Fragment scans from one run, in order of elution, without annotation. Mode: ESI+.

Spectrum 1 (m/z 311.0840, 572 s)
+++ [25-100%]: 59.061 85.077 110.071 112.087 125.096 149.082 149.096 229.119 268.131 269.152 270.145 275.199 293.175 293.209.

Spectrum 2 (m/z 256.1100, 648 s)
+++ [25-100%]: 82.904 97.077 110.071 122.072 124.087 149.082 162.076 173.082 188.093 196.030 214.109 215.104 216.113.

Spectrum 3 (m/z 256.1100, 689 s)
+++ [25-100%]: 149.082 159.906 173.082 200.897 214.108 215.102.

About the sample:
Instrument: Q Exactive Plus
Run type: blank
Data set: Swabbing Project Massive Documents data
